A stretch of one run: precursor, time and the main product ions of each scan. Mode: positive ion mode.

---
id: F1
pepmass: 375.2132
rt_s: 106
peak_mz: [129.0643, 86.0497, 171.0822, 136.0389, 143.0828, 157.0639, 72.0302, 233.1068, 332.0786, 110.0296, 70.0137, 205.0929, 116.0302, 244.1078, 84.0327, 130.0665, 106.0075, 130.0124, 83.9973, 333.0770, 147.0415, 209.0803, 314.0631, 279.1173, 172.0864, 234.1064, 187.0784, 143.0456, 120.0395, 298.1021, 156.0434, 137.0427, 270.1604, 262.1198, 292.9697, 312.1752]
int: [1000, 649, 499, 430, 351, 350, 346, 237, 214, 211, 164, 162, 108, 94, 71, 59, 57, 55, 51, 49, 49, 48, 47, 47, 43, 43, 41, 41, 39, 36, 35, 34, 34, 33, 32, 32]

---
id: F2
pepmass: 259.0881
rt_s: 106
peak_mz: [120.0412, 98.9313, 110.0296, 116.9456, 129.0641, 84.0338, 134.9601, 150.9344, 156.0438, 91.0086, 70.0144, 152.9729, 83.9964, 132.9214, 86.0495, 175.0571, 130.0114, 121.0443, 186.0639, 173.9559, 175.0885, 103.0112, 95.0149, 200.9910, 186.1006, 130.0486, 147.0563, 136.0399, 203.0540, 112.0417, 194.9885, 156.9943, 155.9415, 157.9833, 116.0308, 158.0249]
int: [1000, 749, 607, 479, 423, 417, 316, 292, 247, 234, 227, 217, 205, 199, 188, 187, 136, 122, 111, 106, 91, 90, 79, 76, 64, 63, 63, 62, 58, 56, 54, 49, 49, 47, 46, 44]

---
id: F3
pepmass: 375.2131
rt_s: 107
peak_mz: [129.0645, 86.0491, 171.0824, 157.0645, 72.0301, 143.0825, 136.0394, 205.0922, 110.0288, 332.0767, 116.0302, 244.1081, 130.0689, 70.0135, 233.1076, 147.0416, 172.0836, 106.0083, 87.0522, 84.0333, 314.0685, 262.1202, 130.0123, 83.9972, 270.1631, 158.0656, 298.0976, 120.0411, 235.1246, 187.0792, 156.0441, 143.0465, 225.1363, 199.1532, 69.0178, 312.1806]
int: [1000, 641, 583, 311, 290, 270, 242, 146, 142, 98, 86, 73, 73, 58, 53, 53, 52, 51, 50, 47, 47, 46, 39, 39, 36, 36, 30, 27, 27, 26, 26, 26, 25, 24, 24, 24]

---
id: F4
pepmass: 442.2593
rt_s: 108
peak_mz: [169.1031, 197.1017, 329.1685, 211.1195, 70.0138, 232.1065, 183.1207, 230.0905, 133.0239, 244.1077, 86.0501, 442.2587, 170.1050, 147.0419, 129.0650, 312.1397, 330.1694, 110.0294, 198.1048, 173.0986, 215.0783, 231.0919, 212.1210, 126.0158, 213.0984, 213.0623, 227.0817, 233.1110, 310.1982, 184.1229, 225.1462, 98.0147, 72.0314, 130.0109, 199.0805, 185.0649]
int: [1000, 660, 620, 282, 277, 276, 263, 249, 217, 203, 164, 157, 137, 116, 113, 106, 101, 83, 81, 67, 60, 58, 52, 51, 50, 48, 48, 48, 43, 41, 37, 36, 35, 34, 34, 32]

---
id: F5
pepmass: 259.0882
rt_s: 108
peak_mz: [120.0413, 116.9453, 98.9311, 84.0337, 129.0641, 134.9606, 110.0292, 150.9362, 152.9736, 83.9974, 70.0143, 91.0083, 173.9553, 86.0501, 132.9218, 156.0445, 175.0560, 130.0124, 155.9428, 103.0126, 194.9892, 129.9574, 157.0443, 200.9904, 147.0576, 151.9362, 95.0148, 121.0433, 130.0476, 92.9999, 186.0619, 203.0557, 111.9423, 186.0984, 195.1208, 168.9503]
int: [1000, 897, 886, 628, 588, 583, 539, 503, 444, 366, 364, 342, 295, 235, 228, 221, 168, 165, 135, 122, 97, 94, 85, 84, 83, 83, 81, 81, 76, 72, 71, 69, 69, 66, 64, 64]

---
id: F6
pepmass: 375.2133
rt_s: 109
peak_mz: [129.0645, 86.0493, 171.0823, 157.0640, 136.0398, 72.0303, 143.0833, 205.0920, 130.0674, 110.0295, 244.1081, 116.0308, 130.0123, 147.0414, 172.0858, 106.0066, 332.0799, 187.0783, 87.0529, 233.1063, 235.1228, 84.0326, 70.0142, 262.1193, 158.0665, 143.0462, 225.1346, 83.9976, 270.1636, 206.0940, 229.1333, 173.0958, 155.0544, 333.0799, 120.0420, 199.1532]
int: [1000, 583, 551, 328, 258, 258, 194, 162, 88, 80, 76, 66, 60, 59, 52, 49, 43, 42, 41, 39, 36, 35, 32, 31, 29, 27, 27, 25, 25, 24, 22, 21, 20, 19, 18, 18]

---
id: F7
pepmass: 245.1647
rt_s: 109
peak_mz: [86.0494, 120.0416, 70.0140, 181.0686, 84.0326, 110.0296, 125.0322, 130.0482, 129.0647, 83.9968, 69.0185, 147.0782, 87.0530, 153.0688, 156.0473, 132.0654, 198.1051, 103.0118, 185.9637, 85.0002, 85.0366, 136.0396, 235.0959, 91.0080, 226.1309, 231.1038, 156.9939, 217.1079, 130.0294, 200.9921, 175.0886, 83.0134, 71.0184, 95.0161, 112.0437, 182.0704]
int: [1000, 250, 245, 197, 173, 170, 120, 116, 67, 64, 63, 58, 49, 41, 37, 35, 35, 34, 33, 32, 26, 24, 24, 23, 21, 21, 20, 20, 20, 20, 20, 19, 19, 18, 18, 18]

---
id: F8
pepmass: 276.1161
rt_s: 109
peak_mz: [120.0414, 231.0901, 83.9969, 186.0637, 121.0448, 188.0424, 110.0289, 116.9457, 98.9314, 136.0392, 91.0081, 134.9593, 103.0107, 152.9735, 129.0643, 259.0887, 150.9368, 146.0240, 203.0928, 70.0135, 187.0714, 84.0330, 232.0947, 156.0457, 132.9223, 118.0261, 159.0592, 86.0488, 144.0452, 119.0086, 168.0517, 119.0329, 130.0277, 132.0430, 130.0479, 143.0405]
int: [1000, 212, 177, 107, 105, 78, 69, 65, 63, 58, 56, 49, 48, 41, 37, 36, 36, 34, 30, 27, 23, 21, 19, 18, 17, 16, 16, 15, 14, 13, 13, 12, 12, 11, 11, 11]

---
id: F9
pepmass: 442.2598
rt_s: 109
peak_mz: [169.1026, 197.1017, 329.1677, 244.1069, 211.1195, 70.0137, 232.1059, 183.1204, 133.0239, 230.0907, 86.0493, 147.0425, 442.2598, 129.0648, 312.1404, 173.0978, 110.0296, 170.1057, 198.1041, 330.1712, 120.0417, 213.0993, 227.0823, 212.0784, 215.0779, 136.0383, 185.0624, 201.0973, 130.0118, 436.2258, 235.0827, 185.1344, 213.0613, 212.1203, 240.1141, 233.1093]
int: [1000, 470, 445, 326, 313, 262, 249, 246, 186, 169, 163, 146, 128, 112, 93, 88, 81, 80, 69, 61, 61, 60, 59, 54, 53, 53, 44, 39, 39, 37, 37, 35, 35, 33, 30, 29]

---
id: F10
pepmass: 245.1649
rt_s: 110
peak_mz: [86.0498, 120.0413, 84.0336, 181.0681, 110.0302, 70.0140, 125.0321, 130.0490, 87.0533, 129.0633, 147.0791, 83.9969, 132.0643, 69.0190, 153.0681, 185.9665, 156.0449, 91.0075, 72.0293, 85.0356, 198.1038, 116.0307, 130.0155, 130.0298, 235.0961, 111.0317, 182.0716, 156.9949, 103.0127, 234.1103, 121.0448, 136.0403, 200.9912, 146.0273, 197.1076, 231.0997]
int: [1000, 282, 253, 244, 229, 227, 161, 122, 108, 81, 79, 77, 69, 61, 59, 55, 48, 43, 36, 32, 31, 29, 29, 29, 27, 26, 25, 24, 24, 23, 23, 22, 22, 22, 22, 21]

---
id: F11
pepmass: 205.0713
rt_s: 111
peak_mz: [120.0414, 103.0113, 91.0083, 132.0443, 114.0021, 130.0273, 131.0120, 84.0333, 118.0242, 181.0002, 146.0250, 70.0143, 117.0171, 144.0461, 110.0299, 121.0442, 138.9821, 105.0284, 86.0494, 93.0248, 160.9682, 115.0150, 159.0606, 120.9671, 148.0440, 104.0146, 130.0482, 92.0112, 137.0360, 162.9868, 163.9979, 131.0311, 118.9791, 83.9967, 140.9768, 188.0414]
int: [1000, 393, 227, 163, 152, 100, 90, 89, 89, 74, 58, 55, 52, 48, 45, 42, 42, 40, 39, 38, 34, 34, 33, 31, 29, 28, 28, 28, 27, 27, 26, 26, 25, 24, 23, 23]

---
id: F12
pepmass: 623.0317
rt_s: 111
peak_mz: [623.0325, 540.0034, 477.9841, 558.0141, 393.9611, 475.9884, 455.9803, 415.9640, 541.0070, 413.9698, 351.9490, 331.9402, 289.9267, 457.9785, 353.9435]
int: [1000, 747, 286, 272, 149, 144, 126, 100, 83, 83, 64, 60, 46, 43, 38]

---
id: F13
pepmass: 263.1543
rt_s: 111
peak_mz: [244.1445, 86.0496, 120.0420, 157.1005, 147.0782, 129.0648, 70.0140, 84.0334, 110.0296, 130.0492, 245.1472, 156.0435, 226.1313, 136.0399, 175.0555, 203.0573, 98.0159, 230.1279, 200.9921, 245.0691, 121.0444, 155.0463, 91.0089, 107.0065, 130.0273, 87.0534, 187.0794, 209.1030, 158.1037, 103.0111, 126.0166, 116.9458, 83.9963, 116.0298, 71.0171, 185.1003]
int: [1000, 690, 673, 604, 497, 452, 389, 315, 270, 199, 140, 129, 118, 97, 92, 91, 78, 59, 56, 54, 54, 54, 49, 48, 46, 46, 44, 44, 43, 43, 43, 34, 34, 34, 34, 33]

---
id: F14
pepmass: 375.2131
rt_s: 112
peak_mz: [129.0646, 86.0494, 136.0394, 171.0821, 72.0303, 157.0648, 143.0828, 130.0123, 116.0305, 110.0297, 147.0419, 205.0924, 84.0341, 70.0138, 235.1216, 130.0676, 106.0078, 262.1200, 199.1550, 87.0532, 172.0855, 143.0471, 244.1093, 149.0246, 120.0411, 332.0774, 233.1052, 260.1418, 292.9714, 279.1142, 166.0303, 83.9968, 73.0333, 187.0785, 137.0442, 173.0999]
int: [1000, 800, 707, 480, 403, 353, 322, 179, 167, 165, 161, 112, 94, 89, 81, 71, 52, 52, 51, 46, 43, 43, 41, 37, 36, 36, 35, 33, 33, 31, 30, 29, 29, 29, 29, 29]

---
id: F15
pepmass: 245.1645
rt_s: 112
peak_mz: [86.0494, 181.0677, 70.0138, 84.0335, 120.0410, 110.0301, 125.0324, 130.0483, 83.9970, 129.0644, 147.0784, 87.0524, 103.0100, 69.0181, 121.0430, 200.9905, 185.9634, 115.0457, 231.1025, 153.0729, 156.0446, 98.0155, 156.9960, 130.0262, 118.9810, 136.9931, 116.0326, 113.0672, 182.9730, 109.9825, 71.0179, 132.0644, 197.1018, 178.1046, 217.1094, 112.0423]
int: [1000, 521, 493, 348, 339, 334, 255, 195, 179, 169, 117, 89, 82, 76, 73, 66, 57, 55, 54, 50, 49, 49, 49, 48, 48, 43, 42, 40, 39, 38, 37, 35, 34, 33, 33, 32]

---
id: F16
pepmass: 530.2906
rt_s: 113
peak_mz: [261.0997, 244.0709, 171.0824, 147.0415, 227.0428, 129.0645, 157.0644, 86.0498, 202.0551, 270.1620, 185.0283, 226.0599, 244.1082, 384.2148, 530.2920, 187.0804, 214.0938, 528.2835, 271.1208, 72.0304, 133.0235, 527.2878, 385.1992, 130.0125, 339.1888, 262.1028, 343.2188, 230.0901, 343.1491, 249.0761, 226.0957, 209.0300, 216.0713, 143.0822, 272.1037, 199.0452]
int: [1000, 820, 506, 486, 360, 323, 280, 272, 261, 226, 226, 210, 209, 197, 184, 182, 181, 181, 177, 171, 155, 137, 115, 114, 114, 112, 111, 101, 99, 89, 85, 82, 80, 80, 78, 75]

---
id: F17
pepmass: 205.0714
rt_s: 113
peak_mz: [120.0411, 103.0109, 91.0088, 132.0444, 114.0015, 131.0107, 118.0273, 105.0278, 84.0335, 180.9986, 146.0268, 130.0281, 115.0126, 162.9864, 110.0304, 138.9826, 117.0166, 160.9702, 70.0142, 143.0378, 121.0431, 159.0615, 86.0492, 131.0349, 129.0662, 148.0438, 93.0011, 130.0501, 83.9944, 118.9849, 84.9933, 100.9746, 104.9926, 144.9753, 95.0150, 144.0432]
int: [1000, 405, 266, 249, 143, 101, 99, 98, 92, 86, 73, 73, 69, 68, 56, 43, 43, 43, 37, 36, 30, 29, 26, 26, 24, 24, 23, 23, 22, 21, 20, 20, 20, 20, 19, 19]

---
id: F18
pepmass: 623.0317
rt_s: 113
peak_mz: [623.0324, 540.0027, 477.9836, 558.0148, 475.9875, 393.9604, 455.9803, 415.9640, 413.9671, 541.0073, 331.9395, 351.9466, 289.9252, 478.9829, 353.9448, 457.9776]
int: [1000, 843, 317, 288, 158, 132, 128, 99, 96, 91, 78, 66, 49, 45, 38, 37]

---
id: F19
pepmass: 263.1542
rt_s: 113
peak_mz: [244.1446, 86.0499, 147.0786, 120.0412, 157.1009, 129.0643, 70.0137, 84.0336, 136.0396, 110.0298, 130.0490, 107.0072, 155.0487, 261.1047, 104.0096, 98.0161, 245.1471, 226.1323, 187.0803, 154.0412, 175.0582, 156.0443, 83.9966, 87.0533, 126.0174, 197.1019, 200.9905, 158.1036, 188.0785, 215.1157, 91.0091, 121.0458, 171.0828, 103.0101, 209.1037, 213.0978]
int: [1000, 766, 607, 584, 583, 539, 421, 279, 272, 255, 215, 206, 163, 149, 137, 130, 116, 115, 103, 97, 91, 90, 78, 74, 70, 63, 63, 58, 55, 51, 50, 49, 49, 48, 42, 42]

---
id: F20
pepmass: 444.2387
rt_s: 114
peak_mz: [244.1081, 147.0418, 173.0983, 169.1026, 70.0140, 263.0868, 130.0125, 197.1017, 86.0494, 245.1096, 329.1697, 227.0792, 183.1204, 211.1186, 166.0220, 133.0234, 232.1072, 199.0821, 129.0648, 148.0451, 110.0294, 442.2601, 230.0903, 201.0958, 157.1013, 174.1013, 312.1408, 246.1158, 170.1067, 228.0807, 240.1112, 198.1015, 136.0391, 330.1733, 72.0296, 128.0694]
int: [1000, 548, 308, 265, 194, 178, 151, 130, 121, 105, 104, 102, 91, 87, 73, 59, 58, 55, 48, 38, 33, 33, 31, 31, 25, 24, 23, 23, 22, 21, 21, 20, 20, 18, 17, 16]

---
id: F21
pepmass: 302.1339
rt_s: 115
peak_mz: [86.0494, 70.0138, 188.0416, 244.1435, 84.0338, 110.0297, 129.0650, 147.0780, 146.0261, 130.0484, 279.0457, 83.9974, 136.0400, 157.1002, 245.1474, 130.0290, 226.1328, 199.1555, 156.0432, 159.0605, 87.0536, 120.0413, 208.0796, 189.0945, 71.0183, 183.1194, 189.0435, 205.0707, 104.0100, 144.0457, 181.0702, 98.0156, 112.0443, 170.0288, 115.0467, 245.1048]
int: [1000, 620, 496, 484, 388, 354, 347, 280, 260, 250, 163, 133, 131, 130, 119, 117, 116, 115, 90, 88, 86, 86, 73, 71, 71, 68, 65, 59, 59, 59, 55, 53, 53, 53, 51, 50]

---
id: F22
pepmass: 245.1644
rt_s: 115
peak_mz: [86.0493, 181.0669, 84.0333, 70.0142, 120.0416, 110.0300, 125.0328, 129.0647, 147.0787, 130.0497, 153.0695, 103.0105, 121.0444, 185.9654, 200.9904, 156.0454, 112.0421, 156.9943, 69.0194, 116.0288, 182.0712, 98.0157, 132.0428, 198.1051, 176.0862, 131.0503, 186.9023, 175.0913, 111.0337, 126.0373, 95.0136, 162.9882, 194.0910, 83.9972, 152.1093, 167.0875]
int: [1000, 663, 586, 550, 438, 416, 339, 296, 197, 169, 109, 98, 97, 90, 82, 77, 75, 74, 72, 70, 70, 61, 60, 58, 54, 52, 52, 50, 49, 48, 46, 45, 45, 45, 44, 44]

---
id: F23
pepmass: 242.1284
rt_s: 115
peak_mz: [86.0493, 197.1012, 181.0682, 84.0335, 110.0302, 83.9963, 70.0137, 129.0651, 215.1151, 225.1014, 200.9901, 120.0412, 185.0747, 156.0449, 130.0488, 134.9591, 169.1027, 98.9315, 194.0920, 112.0458, 116.9468, 147.0774, 125.0323, 141.0667, 197.1348, 141.0291, 152.9742, 195.0889, 157.0755, 183.1207, 113.0317, 129.0277, 198.1068, 182.9775, 211.1205, 226.1027]
int: [1000, 874, 365, 353, 322, 315, 304, 293, 200, 200, 190, 166, 153, 122, 119, 119, 109, 107, 105, 103, 98, 95, 86, 85, 82, 79, 64, 62, 57, 57, 56, 56, 55, 54, 54, 52]

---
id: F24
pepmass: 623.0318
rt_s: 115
peak_mz: [623.0312, 540.0028, 477.9843, 558.0135, 475.9876, 455.9801, 393.9609, 413.9678, 331.9404, 541.0049, 415.9637, 351.9462, 289.9260, 457.9772, 353.9430]
int: [1000, 717, 295, 257, 159, 136, 130, 92, 86, 85, 83, 65, 42, 36, 35]

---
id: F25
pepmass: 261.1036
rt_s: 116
peak_mz: [107.0068, 136.0394, 154.0403, 70.0138, 155.0481, 98.9315, 86.0496, 116.9456, 84.0333, 113.0297, 134.9597, 110.0290, 129.0643, 120.0414, 157.1003, 147.0785, 244.1447, 261.1034, 130.0491, 119.0094, 152.9737, 91.0086, 108.0100, 188.0789, 137.0410, 147.0107, 156.0455, 153.0325, 98.0164, 83.9964, 200.9906, 175.0594, 164.0398, 104.0097, 194.9906, 197.1008]
int: [1000, 711, 425, 358, 303, 289, 266, 254, 222, 178, 154, 152, 152, 146, 134, 131, 130, 116, 108, 100, 94, 91, 91, 75, 74, 73, 70, 67, 59, 52, 48, 47, 46, 43, 40, 39]

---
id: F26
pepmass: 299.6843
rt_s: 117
peak_mz: [86.0495, 244.1444, 147.0783, 129.0644, 181.0682, 70.0140, 130.0482, 208.0813, 110.0300, 84.0336, 131.0809, 199.1544, 180.0835, 226.1323, 245.1473, 209.0682, 188.0424, 157.1001, 226.0934, 166.0582, 83.9961, 242.1279, 225.1016, 183.1216, 136.0394, 101.0271, 120.0411, 83.0121, 189.0954, 205.0719, 116.0306, 242.1759, 270.1715, 156.0441, 255.1259, 159.0587]
int: [1000, 980, 416, 326, 249, 247, 244, 237, 206, 204, 185, 165, 137, 137, 132, 128, 121, 98, 71, 61, 61, 59, 51, 51, 50, 47, 43, 39, 38, 38, 36, 32, 31, 31, 30, 30]

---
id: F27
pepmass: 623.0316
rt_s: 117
peak_mz: [623.0329, 540.0032, 477.9842, 558.0153, 475.9868, 393.9598, 455.9815, 415.9642, 413.9686, 541.0055, 331.9396, 351.9489, 353.9442, 457.9763, 289.9262, 478.9836]
int: [1000, 713, 286, 266, 141, 131, 123, 97, 94, 90, 75, 57, 39, 37, 37, 36]

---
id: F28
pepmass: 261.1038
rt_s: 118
peak_mz: [107.0070, 136.0394, 154.0404, 155.0483, 70.0138, 98.9313, 113.0300, 86.0493, 261.1040, 84.0333, 116.9457, 244.1450, 120.0409, 119.0105, 147.0777, 108.0106, 110.0295, 129.0646, 147.0094, 134.9602, 91.0090, 130.0488, 98.0164, 188.0797, 157.1000, 137.0410, 152.9731, 233.1071, 153.0325, 156.0455, 83.9967, 197.1018, 114.0130, 127.0488, 176.9776, 200.9909]
int: [1000, 628, 415, 335, 263, 167, 162, 158, 122, 121, 107, 101, 97, 96, 91, 90, 89, 87, 85, 84, 72, 72, 70, 63, 59, 57, 55, 51, 50, 44, 38, 33, 30, 27, 25, 23]

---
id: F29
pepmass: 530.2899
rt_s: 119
peak_mz: [261.0998, 244.0720, 221.0795, 249.0775, 147.0423, 171.0818, 129.0645, 528.2775, 244.1086, 331.1487, 226.0964, 227.0436, 214.0936, 157.0666, 226.0585, 216.0728, 202.0557, 110.0302, 185.0264, 86.0496, 270.1638, 133.0242, 230.0909, 384.2161, 530.2899, 262.1035, 72.0299, 267.0592, 130.0140, 272.1057, 245.0736, 70.0140, 385.1992, 343.2214, 234.0858, 155.0471]
int: [1000, 898, 830, 672, 632, 558, 506, 448, 444, 421, 346, 342, 338, 325, 307, 303, 300, 295, 288, 262, 229, 221, 221, 215, 207, 202, 199, 195, 190, 184, 184, 184, 177, 160, 157, 150]

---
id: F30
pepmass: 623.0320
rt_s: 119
peak_mz: [623.0330, 540.0036, 477.9851, 558.0146, 475.9876, 393.9596, 455.9820, 415.9648, 413.9682, 331.9399, 541.0066, 351.9489, 289.9243, 353.9433, 457.9756]
int: [1000, 789, 296, 268, 168, 154, 117, 101, 93, 80, 76, 60, 49, 40, 40]

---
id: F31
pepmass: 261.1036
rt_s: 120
peak_mz: [107.0068, 136.0391, 154.0402, 155.0480, 70.0139, 113.0300, 261.1034, 98.9313, 86.0490, 119.0096, 188.0790, 147.0094, 108.0104, 116.9458, 91.0083, 120.0414, 153.0322, 110.0293, 84.0330, 147.0783, 137.0416, 98.0162, 233.1067, 134.9598, 244.1447, 129.0637, 157.1016, 152.9740, 130.0477, 156.0512, 164.0388, 114.0141, 121.0262, 127.0481, 125.0316, 122.0215]
int: [1000, 621, 352, 292, 156, 140, 115, 104, 101, 91, 84, 79, 73, 68, 67, 63, 61, 59, 59, 55, 51, 51, 51, 50, 48, 44, 43, 35, 34, 29, 28, 28, 25, 23, 19, 17]

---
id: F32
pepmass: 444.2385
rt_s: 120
peak_mz: [244.1080, 147.0419, 173.0981, 130.0122, 70.0138, 169.1031, 245.1098, 227.0801, 197.1018, 86.0495, 183.1212, 329.1686, 211.1196, 129.0644, 174.1016, 263.0862, 148.0444, 133.0247, 110.0297, 232.1067, 261.1031, 199.0814, 201.0966, 246.1185, 442.2591, 155.0481, 228.0816, 166.0215, 101.0275, 230.0920, 128.0683, 198.0987, 226.0943, 171.0466, 170.1063, 115.0461]
int: [1000, 506, 292, 128, 121, 117, 111, 108, 78, 77, 51, 47, 41, 36, 35, 34, 32, 28, 27, 24, 23, 20, 20, 19, 17, 17, 16, 16, 15, 14, 14, 13, 13, 13, 13, 13]

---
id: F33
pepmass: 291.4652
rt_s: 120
peak_mz: [110.0299, 129.0645, 227.0907, 84.0332, 143.0465, 104.0099, 209.0776, 86.0490, 111.0327, 156.0442, 240.1124, 83.9966, 176.0890, 130.0688, 120.0411, 70.0142, 166.0307, 228.0929, 191.0576, 181.0777, 141.0663, 195.0858, 251.1305, 138.0289, 102.0118, 234.0982, 147.0770, 143.0825, 244.1449, 213.1003, 159.0444, 175.0878, 286.1263, 268.1098, 187.0418, 223.1323]
int: [1000, 449, 425, 328, 140, 109, 81, 67, 66, 66, 50, 48, 46, 43, 43, 40, 39, 34, 34, 33, 33, 33, 31, 30, 30, 28, 26, 26, 26, 25, 25, 23, 22, 22, 21, 21]

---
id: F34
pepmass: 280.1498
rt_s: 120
peak_mz: [244.1441, 147.0782, 169.1028, 86.0493, 129.0640, 130.0484, 70.0137, 84.0328, 104.0099, 98.9320, 226.1326, 110.0290, 245.1462, 124.0736, 116.9457, 130.0332, 141.0665, 175.0604, 194.9897, 217.1126, 152.9740, 134.9599, 176.9766, 136.0386, 120.0402, 169.0674, 148.0816, 156.0446, 172.0865, 158.9635, 175.0883, 112.0448, 127.0497, 209.1017, 170.1048, 101.0633]
int: [1000, 542, 412, 360, 279, 262, 232, 186, 182, 167, 159, 143, 132, 130, 127, 123, 120, 114, 103, 95, 89, 80, 73, 69, 65, 63, 62, 60, 48, 40, 35, 31, 31, 31, 30, 30]

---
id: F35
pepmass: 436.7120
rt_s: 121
peak_mz: [143.0463, 110.0297, 227.0902, 129.0648, 191.0573, 84.0332, 335.0789, 377.0912, 436.7112, 397.2084, 209.0787, 104.0101, 261.1026, 228.0943, 400.2475, 156.0441, 136.0393, 144.0502, 327.6677, 192.0603, 86.0490, 213.0991, 203.0770, 308.1573, 219.0565, 428.2408, 260.1270, 171.0446, 269.1406, 359.0848, 392.1880, 258.1228, 398.2151, 244.1439, 87.0092, 315.1534]
int: [1000, 854, 839, 615, 514, 225, 217, 205, 159, 137, 131, 122, 107, 106, 104, 97, 95, 93, 87, 78, 78, 78, 78, 77, 72, 71, 68, 63, 61, 59, 58, 56, 55, 55, 52, 51]

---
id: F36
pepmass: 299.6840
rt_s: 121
peak_mz: [86.0494, 244.1445, 157.1008, 116.0303, 147.0785, 129.0642, 110.0302, 70.0138, 84.0326, 181.0686, 208.0807, 130.0486, 199.1525, 131.0794, 245.1471, 180.0844, 226.1330, 136.0388, 156.0442, 225.0994, 83.9969, 158.1042, 242.1291, 87.0528, 209.0692, 183.1201, 120.0419, 226.0963, 242.1736, 166.0309, 130.0265, 115.0467, 175.0886, 157.0741, 270.1741, 188.0422]
int: [1000, 803, 544, 506, 364, 331, 300, 228, 211, 205, 200, 185, 159, 133, 122, 119, 100, 91, 90, 82, 75, 61, 61, 59, 57, 51, 50, 49, 48, 47, 46, 45, 43, 43, 42, 36]

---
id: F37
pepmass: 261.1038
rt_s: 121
peak_mz: [107.0071, 136.0394, 154.0405, 155.0481, 113.0298, 70.0138, 261.1036, 98.9315, 86.0493, 119.0094, 108.0105, 91.0087, 188.0788, 147.0094, 84.0335, 120.0411, 116.9459, 137.0410, 134.9599, 98.0160, 233.1062, 244.1439, 153.0320, 157.1010, 110.0294, 129.0648, 147.0786, 114.0142, 130.0484, 152.9742, 127.0490, 156.0500, 72.0298, 121.0261, 164.0385, 197.1039]
int: [1000, 614, 409, 296, 155, 150, 111, 101, 94, 89, 79, 76, 68, 64, 64, 62, 60, 54, 50, 50, 49, 48, 46, 46, 45, 39, 36, 33, 28, 26, 24, 23, 23, 23, 17, 16]

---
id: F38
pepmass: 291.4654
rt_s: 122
peak_mz: [110.0297, 129.0643, 227.0906, 84.0333, 143.0461, 156.0443, 104.0098, 86.0493, 111.0327, 209.0777, 181.0782, 228.0942, 240.1111, 147.0776, 70.0139, 191.0592, 244.1433, 251.1295, 143.0827, 166.0293, 176.0870, 120.0415, 83.9966, 245.1189, 141.0669, 187.0415, 234.1039, 83.0124, 139.0498, 130.0658, 92.9994, 136.0392, 195.0857, 130.0498, 223.1320, 138.0297]
int: [1000, 478, 379, 346, 147, 104, 104, 94, 62, 59, 56, 53, 52, 46, 42, 40, 40, 38, 36, 35, 34, 34, 34, 32, 31, 29, 29, 29, 29, 28, 28, 28, 24, 24, 24, 21]

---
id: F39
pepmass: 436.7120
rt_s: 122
peak_mz: [143.0465, 227.0910, 110.0295, 129.0647, 191.0574, 335.0775, 84.0331, 136.0394, 377.0916, 436.7125, 397.2115, 261.1051, 327.6685, 428.2433, 209.0778, 104.0104, 400.2448, 213.0985, 86.0494, 228.0943, 144.0489, 319.1540, 260.1285, 156.0435, 244.1436, 203.0768, 359.0778, 308.1547, 219.0553, 336.0834, 317.0656, 340.1838, 166.0248, 393.1945, 192.0581, 181.0773]
int: [1000, 916, 837, 763, 572, 266, 234, 195, 194, 171, 162, 135, 124, 121, 116, 115, 114, 102, 100, 99, 94, 88, 87, 84, 83, 79, 79, 72, 69, 64, 62, 61, 60, 58, 55, 54]

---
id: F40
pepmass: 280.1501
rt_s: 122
peak_mz: [244.1443, 147.0786, 86.0496, 129.0649, 169.1022, 98.9308, 130.0494, 110.0296, 84.0330, 116.9455, 70.0139, 104.0097, 141.0667, 194.9890, 134.9599, 124.0729, 226.1315, 152.9731, 217.1138, 176.9772, 136.0405, 175.0600, 245.1472, 120.0407, 169.0666, 156.0435, 175.0881, 231.1030, 116.0291, 127.0484, 148.0419, 158.9649, 172.0874, 115.0462, 170.1049, 227.1163]
int: [1000, 570, 471, 454, 366, 352, 329, 312, 269, 253, 206, 181, 175, 172, 168, 143, 136, 133, 130, 116, 114, 112, 97, 92, 83, 79, 72, 56, 55, 54, 46, 44, 43, 42, 40, 40]

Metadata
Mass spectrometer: impact HD
Setting: growth temperature 30 C
Extract: methanol
Run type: medium control
Medium: DSMZ medium 535
Study: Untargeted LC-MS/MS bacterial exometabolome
